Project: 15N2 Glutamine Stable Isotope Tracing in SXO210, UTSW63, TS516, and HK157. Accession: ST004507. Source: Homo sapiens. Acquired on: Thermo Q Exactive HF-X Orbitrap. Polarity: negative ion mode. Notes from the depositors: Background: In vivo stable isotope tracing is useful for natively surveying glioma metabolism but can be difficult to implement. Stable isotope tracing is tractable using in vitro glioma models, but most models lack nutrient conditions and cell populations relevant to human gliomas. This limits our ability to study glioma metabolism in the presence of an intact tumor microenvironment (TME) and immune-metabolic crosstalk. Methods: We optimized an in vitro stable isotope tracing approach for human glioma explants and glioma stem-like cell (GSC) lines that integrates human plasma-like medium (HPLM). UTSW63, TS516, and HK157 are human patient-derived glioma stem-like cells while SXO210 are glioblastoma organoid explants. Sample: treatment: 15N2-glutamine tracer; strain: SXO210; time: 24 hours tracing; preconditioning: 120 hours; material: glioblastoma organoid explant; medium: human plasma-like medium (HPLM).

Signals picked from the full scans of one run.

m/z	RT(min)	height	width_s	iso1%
367.105	7.41	5.7e4	7	-
83.025	7.43	3.2e5	8	-
113.024	7.43	3.1e5	25	-
171.834	7.43	1.2e5	8	-
149.045	7.43	1.1e5	13	-
161.045	7.43	1.1e5	14	-
261.061	7.43	6.7e4	6	-
522.886	7.43	5.0e4	30	-
141.030	7.43	4.2e4	24	-
179.056	7.45	4.0e5	13	-
221.082	7.45	1.8e5	9	-
239.077	7.45	1.7e5	10	-
119.011	7.45	1.2e5	43	-
302.881	7.45	1.1e5	21	-
215.092	7.45	1.0e5	20	-
119.038	7.45	9.5e4	17	-
154.966	7.45	8.7e4	22	-
140.002	7.45	7.2e4	7	-
166.994	7.45	5.5e4	43	-
260.980	7.45	4.7e4	10	-
216.087	7.45	4.3e4	24	-
298.886	7.47	2.2e5	20	-
176.826	7.47	2.1e5	9	-
173.831	7.47	1.5e5	10	-
137.996	7.47	1.1e5	15	-
125.024	7.47	5.1e4	16	-
344.833	7.47	4.7e4	12	-
125.035	7.47	4.7e4	5	-
236.992	7.47	4.3e4	21	-
154.087	7.47	4.1e4	27	-
165.982	7.47	4.0e4	7	-
165.015	7.49	3.9e5	8	9
300.883	7.49	2.7e5	23	-
140.986	7.49	2.1e5	18	-
125.097	7.49	1.2e5	6	-
100.985	7.49	1.0e5	34	-
122.976	7.49	8.9e4	19	-
154.998	7.49	8.6e4	27	-
326.188	7.49	8.6e4	20	-
220.916	7.49	6.5e4	24	-
264.906	7.49	5.5e4	20	-
259.130	7.49	5.0e4	15	-
123.904	7.49	4.1e4	6	-
165.059	7.51	3.2e5	8	-
254.961	7.51	1.7e5	22	-
171.834	7.51	1.3e5	10	-
202.019	7.51	1.2e5	6	-
156.994	7.51	1.0e5	14	-
195.906	7.51	7.2e4	29	-
218.919	7.51	6.0e4	25	-
172.953	7.51	5.7e4	21	-
314.928	7.51	5.7e4	25	-
94.998	7.51	5.6e4	7	-
176.983	7.51	5.1e4	23	-
73.029	7.53	4.4e5	37	-
340.924	7.53	1.5e5	31	23
440.883	7.53	7.9e4	25	-
144.975	7.53	6.3e4	29	-
167.997	7.53	6.2e4	8	-
304.879	7.53	5.7e4	20	-
434.875	7.53	5.5e4	22	-
94.998	7.53	5.1e4	29	-
185.112	7.53	4.9e4	16	-
292.891	7.55	2.7e5	12	-
155.947	7.55	1.2e5	25	-
77.040	7.55	8.5e4	17	-
418.901	7.55	8.2e4	21	-
293.891	7.55	6.6e4	17	-
139.938	7.55	6.3e4	17	-
94.963	7.55	5.2e4	28	-
93.009	7.55	4.5e4	20	-
328.925	7.55	4.0e4	13	-
232.979	7.57	7.5e5	28	-
164.979	7.57	3.8e5	16	-
310.902	7.57	1.8e5	12	-
179.014	7.57	1.2e5	20	-
155.037	7.57	9.9e4	20	-
292.946	7.57	9.6e4	28	-
79.957	7.57	8.2e4	20	-
338.984	7.57	7.0e4	9	-
538.860	7.57	7.0e4	27	-
114.980	7.57	6.9e4	32	-
456.857	7.57	6.9e4	16	-
358.880	7.57	5.5e4	22	-
167.013	7.57	5.1e4	10	-
194.906	7.59	5.4e5	28	-
135.030	7.59	3.5e5	8	-
174.955	7.59	3.5e5	31	-
311.168	7.59	3.4e5	22	24
76.970	7.59	3.2e5	30	-
137.940	7.59	3.0e5	24	-
106.043	7.59	9.1e4	9	-
120.057	7.59	9.1e4	7	-
96.960	7.59	8.8e4	19	-
270.935	7.59	7.1e4	20	-
356.898	7.59	5.7e4	28	-
159.041	7.59	4.5e4	9	-
135.945	7.61	7.1e5	29	-
265.148	7.61	4.1e5	25	15
231.995	7.61	3.0e5	9	-
215.056	7.61	2.6e5	12	-
339.200	7.61	2.1e5	22	24
239.059	7.61	1.7e5	18	-
297.153	7.61	1.5e5	21	-
201.025	7.61	1.2e5	13	-
96.977	7.61	1.2e5	15	-
119.031	7.61	1.1e5	10	-
241.217	7.61	8.2e4	24	-
156.944	7.61	7.8e4	32	-
199.007	7.61	6.7e4	10	-
113.061	7.61	6.5e4	16	-
173.001	7.61	6.4e4	17	-
416.962	7.61	5.8e4	9	-
101.042	7.61	4.0e4	34	-
83.025	7.63	5.2e5	7	-
156.001	7.63	4.5e5	35	-
325.184	7.63	4.4e5	28	-
109.041	7.63	4.0e5	7	-
139.007	7.63	2.2e5	25	-
91.030	7.63	1.7e5	8	-
340.986	7.63	1.2e5	5	-
86.025	7.63	1.1e5	20	-
123.056	7.63	1.0e5	24	-
82.030	7.63	1.0e5	7	-
505.135	7.63	9.3e4	17	-
167.015	7.63	8.5e4	5	-
172.992	7.63	8.4e4	12	-
262.909	7.63	7.1e4	27	-
243.087	7.63	5.4e4	14	-
262.976	7.63	4.7e4	12	-
113.036	7.63	4.2e4	14	-
316.116	7.64	3.0e5	7	-
165.016	7.64	2.8e5	7	-
136.991	7.64	2.7e5	30	-
176.826	7.64	2.7e5	8	-
245.043	7.64	2.5e5	9	-
272.883	7.64	2.4e5	16	-
135.971	7.64	2.1e5	98	-
166.980	7.64	2.0e5	6	-
95.980	7.64	2.0e5	18	-
221.049	7.64	1.7e5	6	-
158.970	7.64	1.3e5	35	-
212.075	7.64	1.2e5	38	-
218.778	7.64	1.1e5	7	-
130.062	7.64	1.1e5	9	-
355.009	7.64	9.8e4	9	-
289.995	7.64	9.2e4	10	-
256.991	7.64	4.5e4	16	-
242.080	7.66	3.9e5	9	-
154.965	7.66	1.2e5	32	-
223.028	7.66	1.1e5	25	-
208.878	7.66	9.6e4	14	-
288.997	7.66	7.3e4	5	-
191.056	7.66	6.6e4	6	-
185.154	7.66	6.3e4	16	-
199.134	7.66	5.8e4	17	-
163.062	7.66	5.5e4	24	-
165.982	7.66	4.7e4	6	-
169.833	7.68	4.6e5	6	-
167.836	7.68	3.6e5	3	-
333.047	7.68	3.2e5	8	-
214.783	7.68	3.0e5	21	-
216.780	7.68	2.5e5	25	-
212.786	7.68	2.1e5	8	-
157.006	7.68	1.3e5	34	-
127.897	7.68	1.1e5	14	-
166.013	7.68	1.1e5	7	-
242.985	7.68	7.9e4	23	-
155.006	7.68	5.1e4	7	-
252.884	7.70	7.3e5	5	-
254.882	7.70	7.2e5	5	-
174.827	7.70	6.5e5	7	18
140.071	7.70	5.5e5	6	-
168.018	7.70	2.8e5	8	-
184.061	7.70	2.4e5	7	-
121.054	7.70	1.7e5	18	-
124.015	7.70	1.0e5	8	-
225.210	7.70	7.7e4	24	-
77.811	7.70	5.0e4	25	-
319.006	7.72	6.7e5	5	-
118.051	7.72	6.6e5	8	-
88.040	7.72	6.4e5	10	-
150.886	7.72	3.6e5	5	-
136.863	7.72	2.7e5	7	-
361.007	7.72	2.4e5	6	-
152.883	7.72	2.3e5	6	-
166.981	7.72	2.3e5	7	-
149.045	7.72	1.9e5	6	-
283.029	7.72	1.9e5	5	-
77.040	7.72	1.8e5	6	-
292.072	7.72	1.4e5	6	-
168.857	7.72	1.3e5	5	-
124.040	7.72	1.3e5	25	-
119.059	7.72	1.3e5	31	-
300.490	7.72	9.4e4	16	-
135.045	7.72	9.4e4	14	-
283.191	7.72	8.3e4	22	-
122.035	7.72	7.8e4	10	-
189.077	7.72	7.5e4	25	-
155.071	7.72	6.2e4	27	-
